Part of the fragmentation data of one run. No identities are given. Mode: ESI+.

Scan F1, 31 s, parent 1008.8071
"MZ","Height"
"90.9756","0.062"
"158.9638","0.230"
"226.9507","1.000"
"294.9367","0.057"
"362.9272","0.368"
"363.9380","0.041"
"430.9138","0.383"
"431.9157","0.038"
"498.9030","0.172"
"566.8878","0.199"
"567.8998","0.047"
"634.8762","0.155"
"702.8648","0.189"
"770.8542","0.144"
"771.8582","0.035"
"838.8392","0.130"
"906.8278","0.088"
"974.8060","0.055"

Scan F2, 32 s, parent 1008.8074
"MZ","Height"
"90.9761","0.071"
"158.9635","0.242"
"226.9510","1.000"
"227.9537","0.045"
"294.9398","0.087"
"362.9265","0.381"
"363.9379","0.038"
"430.9129","0.500"
"431.9182","0.031"
"498.9022","0.191"
"566.8879","0.206"
"567.9016","0.046"
"634.8759","0.146"
"702.8627","0.186"
"770.8495","0.176"
"838.8403","0.113"
"906.8249","0.112"
"974.7986","0.050"

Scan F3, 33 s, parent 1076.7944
"MZ","Height"
"90.9768","0.063"
"158.9635","0.229"
"226.9502","1.000"
"227.9539","0.047"
"294.9367","0.066"
"362.9263","0.352"
"363.9386","0.047"
"430.9136","0.423"
"498.9012","0.177"
"566.8867","0.211"
"567.8958","0.049"
"634.8744","0.182"
"702.8628","0.211"
"770.8480","0.172"
"838.8378","0.184"
"906.8253","0.108"
"974.8164","0.083"
"1042.7985","0.066"

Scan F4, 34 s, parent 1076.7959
"MZ","Height"
"90.9766","0.060"
"158.9632","0.227"
"226.9509","1.000"
"227.9553","0.051"
"294.9378","0.064"
"362.9254","0.388"
"430.9136","0.373"
"431.9174","0.035"
"498.9013","0.187"
"566.8889","0.190"
"634.8772","0.143"
"702.8621","0.195"
"703.8659","0.033"
"770.8502","0.174"
"838.8376","0.117"
"906.8254","0.103"
"974.8111","0.068"
"1042.7992","0.068"

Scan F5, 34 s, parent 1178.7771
"MZ","Height"
"90.9766","0.059"
"158.9628","0.229"
"226.9508","1.000"
"294.9366","0.067"
"362.9265","0.346"
"430.9128","0.416"
"498.9015","0.208"
"566.8879","0.158"
"634.8745","0.164"
"702.8624","0.165"
"770.8499","0.121"
"838.8383","0.113"
"906.8234","0.103"
"940.8179","0.032"
"974.8150","0.090"
"1042.8021","0.075"
"1110.7908","0.070"
"1178.7797","0.053"

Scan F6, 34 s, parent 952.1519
"MZ","Height"
"90.9751","0.105"
"158.9631","0.332"
"226.9507","1.000"
"227.9562","0.054"
"270.9757","0.032"
"294.9375","0.082"
"362.9265","0.242"
"430.9113","0.252"
"431.9218","0.023"
"498.9030","0.080"
"566.8856","0.114"
"634.8788","0.114"
"702.8620","0.099"
"770.8480","0.071"
"838.8350","0.081"
"839.8419","0.023"
"906.8278","0.083"
"940.8170","0.027"

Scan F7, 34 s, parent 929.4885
"MZ","Height"
"90.9765","0.079"
"135.0036","0.022"
"158.9629","0.319"
"226.9504","1.000"
"227.9536","0.051"
"270.9776","0.020"
"294.9395","0.048"
"362.9268","0.226"
"363.9359","0.023"
"430.9137","0.240"
"431.9123","0.028"
"498.9026","0.113"
"566.8861","0.098"
"634.8818","0.062"
"702.8624","0.093"
"770.8453","0.083"
"838.8400","0.073"
"906.8331","0.052"

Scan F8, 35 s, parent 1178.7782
"MZ","Height"
"90.9765","0.078"
"158.9636","0.217"
"226.9509","1.000"
"294.9366","0.045"
"362.9250","0.277"
"430.9129","0.403"
"498.9033","0.184"
"566.8882","0.163"
"634.8746","0.136"
"702.8641","0.137"
"770.8519","0.122"
"838.8386","0.094"
"906.8215","0.107"
"940.8223","0.032"
"974.8122","0.094"
"1042.8022","0.047"
"1110.7937","0.055"
"1178.7737","0.045"

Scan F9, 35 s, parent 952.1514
"MZ","Height"
"90.9760","0.127"
"158.9641","0.339"
"226.9509","1.000"
"227.9551","0.051"
"294.9384","0.055"
"362.9265","0.214"
"406.9549","0.027"
"430.9153","0.275"
"431.9169","0.028"
"498.8995","0.131"
"566.8884","0.124"
"634.8721","0.057"
"702.8618","0.100"
"703.8661","0.022"
"770.8528","0.097"
"838.8442","0.088"
"872.8334","0.026"
"906.8235","0.123"

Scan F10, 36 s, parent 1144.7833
"MZ","Height"
"90.9761","0.065"
"158.9638","0.259"
"226.9505","1.000"
"227.9541","0.041"
"294.9398","0.075"
"362.9255","0.351"
"430.9131","0.380"
"498.9009","0.185"
"566.8868","0.177"
"634.8746","0.149"
"635.8790","0.038"
"702.8631","0.216"
"770.8500","0.129"
"838.8403","0.161"
"906.8293","0.179"
"974.8108","0.096"
"1042.8011","0.093"
"1110.7921","0.090"

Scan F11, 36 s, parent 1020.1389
"MZ","Height"
"90.9758","0.085"
"158.9637","0.326"
"226.9510","1.000"
"227.9546","0.044"
"294.9393","0.045"
"362.9260","0.197"
"430.9147","0.218"
"431.9203","0.026"
"498.8999","0.091"
"566.8855","0.101"
"634.8754","0.054"
"702.8649","0.079"
"770.8502","0.043"
"838.8418","0.087"
"906.8243","0.079"
"940.8189","0.034"
"974.8120","0.059"
"1008.8116","0.042"

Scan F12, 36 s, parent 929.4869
"MZ","Height"
"90.9770","0.073"
"158.9644","0.255"
"226.9507","1.000"
"227.9537","0.030"
"294.9399","0.049"
"362.9260","0.205"
"430.9143","0.196"
"431.9144","0.022"
"498.8979","0.100"
"566.8882","0.105"
"634.8727","0.083"
"702.8640","0.097"
"770.8528","0.093"
"838.8387","0.059"
"872.8264","0.025"
"906.8169","0.064"

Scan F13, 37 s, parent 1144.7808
"MZ","Height"
"90.9759","0.071"
"158.9636","0.234"
"226.9506","1.000"
"227.9568","0.030"
"294.9368","0.059"
"362.9253","0.299"
"430.9134","0.330"
"498.9007","0.149"
"566.8896","0.176"
"634.8742","0.118"
"702.8617","0.146"
"770.8525","0.147"
"771.8541","0.027"
"838.8361","0.109"
"906.8245","0.111"
"974.8204","0.104"
"1042.8021","0.065"
"1110.7898","0.057"

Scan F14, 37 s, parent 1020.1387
"MZ","Height"
"90.9768","0.087"
"158.9627","0.277"
"226.9510","1.000"
"227.9515","0.035"
"294.9361","0.057"
"362.9279","0.241"
"363.9322","0.029"
"430.9130","0.228"
"498.9016","0.086"
"566.8925","0.075"
"634.8759","0.077"
"702.8593","0.057"
"770.8540","0.090"
"838.8418","0.069"
"906.8227","0.075"
"940.8218","0.021"
"974.8155","0.064"

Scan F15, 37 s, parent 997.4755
"MZ","Height"
"90.9759","0.080"
"158.9633","0.317"
"226.9508","1.000"
"227.9542","0.031"
"294.9371","0.042"
"362.9250","0.203"
"430.9138","0.210"
"498.8988","0.085"
"566.8855","0.075"
"634.8701","0.059"
"702.8706","0.086"
"770.8552","0.066"
"838.8325","0.072"
"839.8445","0.031"
"906.8289","0.068"
"940.8237","0.037"
"974.8068","0.064"

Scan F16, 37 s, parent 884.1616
"MZ","Height"
"90.9768","0.112"
"158.9630","0.319"
"226.9505","1.000"
"227.9547","0.041"
"228.9559","0.028"
"242.9250","0.031"
"270.9779","0.114"
"294.9381","0.057"
"362.9290","0.254"
"430.9136","0.292"
"431.9197","0.037"
"474.9373","0.042"
"498.9047","0.112"
"566.8894","0.157"
"634.8760","0.104"
"702.8615","0.101"
"770.8497","0.100"
"838.8448","0.098"

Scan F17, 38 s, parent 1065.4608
"MZ","Height"
"90.9762","0.089"
"158.9637","0.302"
"226.9512","1.000"
"227.9557","0.029"
"294.9369","0.048"
"362.9255","0.213"
"430.9122","0.234"
"498.8997","0.082"
"566.8935","0.074"
"634.8744","0.059"
"702.8607","0.052"
"770.8502","0.054"
"838.8346","0.060"
"906.8207","0.070"
"940.8234","0.027"
"974.7764","0.034"
"974.8192","0.048"
"1042.8065","0.049"

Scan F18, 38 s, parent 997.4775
"MZ","Height"
"90.9760","0.078"
"158.9629","0.280"
"226.9508","1.000"
"227.9549","0.041"
"294.9385","0.051"
"362.9266","0.246"
"430.9121","0.168"
"498.9023","0.101"
"566.8884","0.102"
"634.8743","0.067"
"702.8588","0.073"
"770.8457","0.063"
"838.8358","0.065"
"906.8281","0.098"
"940.8132","0.034"
"974.8095","0.056"
"975.3038","0.028"
"975.8244","0.028"

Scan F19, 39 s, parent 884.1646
"MZ","Height"
"90.9756","0.090"
"158.9631","0.314"
"226.9504","1.000"
"227.9549","0.043"
"242.9265","0.022"
"270.9782","0.052"
"294.9402","0.077"
"362.9260","0.289"
"430.9114","0.304"
"431.9211","0.023"
"474.9248","0.029"
"498.8994","0.149"
"566.8893","0.107"
"634.8723","0.103"
"702.8623","0.114"
"703.8595","0.030"
"770.8574","0.100"
"838.8443","0.072"

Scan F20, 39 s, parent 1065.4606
"MZ","Height"
"90.9767","0.107"
"158.9642","0.251"
"226.9508","1.000"
"227.9495","0.055"
"294.9373","0.044"
"362.9255","0.230"
"430.9145","0.188"
"498.8990","0.089"
"566.8887","0.078"
"634.8742","0.065"
"702.8596","0.073"
"770.8542","0.052"
"838.8365","0.078"
"906.8309","0.059"
"940.8240","0.031"
"974.8167","0.064"
"1008.8008","0.033"
"1042.7983","0.080"

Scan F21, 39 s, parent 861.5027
"MZ","Height"
"90.9765","0.126"
"158.9638","0.296"
"226.9512","1.000"
"227.9547","0.057"
"270.9754","0.022"
"294.9397","0.049"
"336.9279","0.048"
"362.9254","0.324"
"430.9165","0.399"
"472.9029","0.040"
"498.8970","0.171"
"566.8854","0.148"
"567.8861","0.031"
"634.8752","0.102"
"702.8611","0.088"
"770.8504","0.082"
"838.8356","0.078"
"839.8345","0.024"

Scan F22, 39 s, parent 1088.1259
"MZ","Height"
"90.9757","0.137"
"158.9627","0.294"
"226.9514","1.000"
"227.9535","0.055"
"362.9272","0.275"
"430.9139","0.177"
"498.8941","0.070"
"566.8838","0.080"
"634.8838","0.037"
"702.8621","0.089"
"770.8532","0.054"
"838.8398","0.072"
"872.8252","0.048"
"906.8240","0.075"
"940.8121","0.059"
"974.8187","0.083"
"1008.8049","0.051"
"1042.8036","0.058"

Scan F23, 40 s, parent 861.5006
"MZ","Height"
"90.9763","0.125"
"158.9639","0.298"
"200.9506","0.026"
"226.9508","1.000"
"227.9545","0.043"
"270.9781","0.039"
"294.9397","0.048"
"336.9273","0.029"
"362.9266","0.303"
"404.9174","0.032"
"430.9135","0.370"
"498.9017","0.077"
"540.8901","0.028"
"566.8887","0.187"
"634.8732","0.105"
"702.8594","0.086"
"770.8540","0.092"
"838.8391","0.063"

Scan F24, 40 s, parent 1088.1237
"MZ","Height"
"90.9768","0.123"
"158.9638","0.324"
"226.9513","1.000"
"227.9550","0.061"
"294.9352","0.042"
"362.9256","0.199"
"430.9137","0.212"
"498.9009","0.052"
"566.8903","0.083"
"634.8769","0.055"
"702.8644","0.045"
"770.8539","0.059"
"838.8359","0.065"
"906.8208","0.049"
"940.8174","0.056"
"974.8229","0.069"
"1042.8016","0.069"
"1076.7856","0.044"

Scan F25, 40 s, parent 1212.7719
"MZ","Height"
"90.9776","0.054"
"158.9629","0.206"
"226.9503","1.000"
"227.9562","0.056"
"362.9261","0.287"
"430.9134","0.412"
"498.8997","0.142"
"566.8896","0.116"
"634.8735","0.094"
"702.8638","0.116"
"770.8537","0.142"
"838.8409","0.115"
"906.8248","0.121"
"940.8220","0.076"
"974.8188","0.103"
"1042.7947","0.079"
"1110.7910","0.059"
"1178.7854","0.058"

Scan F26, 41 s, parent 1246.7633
"MZ","Height"
"90.9765","0.088"
"158.9635","0.253"
"226.9512","1.000"
"362.9258","0.303"
"430.9125","0.327"
"498.9011","0.152"
"566.8893","0.142"
"634.8735","0.133"
"702.8633","0.131"
"770.8513","0.114"
"838.8387","0.083"
"906.8298","0.096"
"940.8166","0.063"
"974.8174","0.109"
"1008.8072","0.066"
"1042.8047","0.084"
"1110.7903","0.066"
"1246.7610","0.055"

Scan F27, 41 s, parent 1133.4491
"MZ","Height"
"90.9769","0.070"
"158.9636","0.300"
"226.9508","1.000"
"362.9258","0.172"
"430.9144","0.150"
"498.8974","0.056"
"566.8878","0.035"
"634.8784","0.044"
"702.8602","0.057"
"770.8688","0.033"
"872.8375","0.033"
"906.8289","0.050"
"940.8224","0.032"
"974.8128","0.051"
"1008.8079","0.035"
"1042.8038","0.036"
"1076.7948","0.041"
"1110.7898","0.058"

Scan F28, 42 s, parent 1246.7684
"MZ","Height"
"90.9763","0.043"
"158.9635","0.222"
"226.9505","1.000"
"294.9365","0.056"
"362.9258","0.251"
"430.9144","0.287"
"498.8999","0.110"
"566.8896","0.111"
"634.8716","0.081"
"702.8615","0.089"
"770.8483","0.069"
"838.8404","0.079"
"906.8260","0.095"
"940.8159","0.037"
"974.8146","0.081"
"1042.7991","0.067"
"1110.7883","0.044"
"1178.7710","0.052"

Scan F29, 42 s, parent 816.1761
"MZ","Height"
"90.9750","0.070"
"135.0035","0.036"
"158.9640","0.308"
"200.9500","0.024"
"226.9508","1.000"
"242.9262","0.054"
"270.9771","0.129"
"294.9414","0.050"
"311.0092","0.027"
"336.9229","0.026"
"362.9265","0.295"
"430.9138","0.309"
"498.9054","0.135"
"566.8901","0.136"
"634.8757","0.110"
"702.8644","0.125"
"703.8618","0.031"
"770.8489","0.077"

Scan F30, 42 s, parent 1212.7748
"MZ","Height"
"90.9764","0.082"
"158.9629","0.188"
"226.9507","1.000"
"294.9386","0.065"
"362.9261","0.325"
"430.9125","0.290"
"498.9033","0.111"
"566.8862","0.126"
"634.8791","0.130"
"702.8647","0.152"
"770.8459","0.114"
"838.8343","0.127"
"906.8256","0.134"
"940.8130","0.047"
"974.8132","0.093"
"1042.8046","0.083"
"1110.7866","0.047"
"1178.7787","0.041"

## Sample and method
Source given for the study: food metagenome
Acquired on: maXis
Preparation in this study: Standard ethanol extraction of liquid foods; C18 reversed-phase UHPLC on a Bruker maXis Impact, positive polarity data-dependent MS/MS.
Extract: ethanol
Method: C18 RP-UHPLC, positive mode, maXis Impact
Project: GFOP - Food - Plate8 normalLQ
MassIVE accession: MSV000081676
